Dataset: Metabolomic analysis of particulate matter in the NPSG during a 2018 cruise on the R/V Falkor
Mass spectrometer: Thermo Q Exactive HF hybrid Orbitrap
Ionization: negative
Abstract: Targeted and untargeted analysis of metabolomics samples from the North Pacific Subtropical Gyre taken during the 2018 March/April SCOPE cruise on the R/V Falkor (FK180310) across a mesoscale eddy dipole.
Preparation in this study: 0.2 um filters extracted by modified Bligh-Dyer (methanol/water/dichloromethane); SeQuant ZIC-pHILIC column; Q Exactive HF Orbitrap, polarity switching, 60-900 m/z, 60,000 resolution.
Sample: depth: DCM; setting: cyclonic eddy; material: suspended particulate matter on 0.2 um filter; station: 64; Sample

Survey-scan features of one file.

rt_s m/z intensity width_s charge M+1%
1256 229.935 2.8e6 105 - -
1256 614.802 1.2e6 39 - -
1256 527.331 7.5e5 41 - -
1257 484.851 5.1e6 88 - -
1257 272.922 4.5e6 106 - -
1257 590.816 1.9e6 57 - -
1257 621.817 1.1e6 16 - -
1257 506.833 2.8e7 89 - -
1257 686.277 2.1e6 52 2 56
1257 560.818 1.7e6 44 - -
1257 633.796 1.3e6 41 - -
1258 334.897 8.6e7 98 - -
1258 206.950 6.6e6 99 - -
1258 348.388 4.8e6 75 1 8
1258 613.299 2.8e6 60 - -
1258 402.885 2.2e6 89 - -
1258 480.854 1.0e6 74 - -
1261 441.864 2.0e6 82 - -
1261 580.313 1.6e6 44 - -
1261 648.119 1.0e6 35 - -
1261 719.097 9.0e5 20 - -
1261 684.109 8.3e5 5 - -
1261 646.791 7.2e5 21 - -
1261 574.820 7.0e5 25 - -
1262 80.011 7.2e6 109 - -
1262 190.954 3.8e6 108 - -
1262 696.775 2.5e6 41 1 10
1262 772.746 1.4e6 35 - -
1262 61.001 1.2e6 109 - -
1264 122.967 3.8e7 115 - -
1264 100.984 3.7e7 90 - -
1264 579.811 1.1e7 61 - -
1264 312.915 7.3e6 92 - -
1264 140.977 7.1e6 98 - -
1264 314.900 6.0e6 81 - -
1264 368.384 4.7e6 75 - -
1264 107.035 1.9e6 9 - -
1264 65.013 1.1e6 9 - -
1264 454.352 7.9e5 33 - -
1264 508.836 7.3e5 37 - -
1265 367.882 5.2e7 75 - -
1265 401.871 6.9e6 83 - -
1265 613.801 3.7e6 74 - -
1265 145.983 1.9e6 117 - -
1265 838.057 1.4e6 31 - -
1265 183.983 1.2e6 47 - -
1265 825.228 1.1e6 45 - -
1265 442.867 9.9e5 73 - -
1265 683.775 8.6e5 46 - -
1265 752.759 7.5e5 14 - -
1265 803.071 7.1e5 5 3 89
1265 61.001 9.2e5 11 - -
1267 526.828 4.8e6 59 - -
1267 683.441 3.5e6 35 - -
1267 368.885 2.9e6 72 - -
1267 666.783 2.1e6 43 - -
1267 813.734 1.3e6 42 - -
1267 866.716 8.1e5 39 - -
1267 780.762 7.3e5 21 - -
1268 612.797 3.9e7 72 - -
1268 824.727 2.0e7 64 1 11
1268 718.762 1.7e7 61 1 13
1268 685.776 1.2e7 45 - -
1268 738.758 8.1e6 49 1 12
1268 771.744 7.1e6 45 - -
1268 453.851 6.2e6 66 1 9
1268 62.996 5.5e6 23 - -
1268 654.789 4.8e6 49 - -
1268 295.907 3.2e6 97 - -
1268 652.790 3.1e6 67 - -
1268 560.317 2.5e6 49 - -
1268 732.093 2.4e6 27 - -
1268 789.405 2.2e6 41 - -
1268 707.770 2.2e6 45 1 15
1268 417.895 1.8e6 33 - -
1268 161.975 1.8e6 38 - -
1268 760.752 1.7e6 59 - -
1268 749.763 1.5e6 18 - -
1268 295.406 1.5e6 61 - -
1268 758.751 1.4e6 41 1 20
1268 792.243 1.1e6 44 2 86
1268 860.048 9.7e5 33 - -
1268 711.433 7.4e5 4 - -
1268 732.429 7.1e5 11 3 84
1268 716.790 7.0e5 35 - -
1269 184.967 7.5e6 109 - -
1269 60.008 4.1e6 66 - -
1269 296.920 3.4e6 94 - -
1269 468.856 1.7e6 90 - -
1269 663.807 9.1e5 19 - -
1269 568.835 8.8e5 13 - -
1269 754.418 7.5e5 11 - -
1270 96.987 5.0e6 23 - -
1270 256.927 4.0e6 101 - -
1271 643.798 1.7e6 45 - -
1272 665.780 1.6e7 45 - -
1272 559.815 1.5e7 62 - -
1272 632.793 1.2e7 56 - -
1272 791.740 5.5e6 44 - -
1272 311.931 4.2e6 33 - -
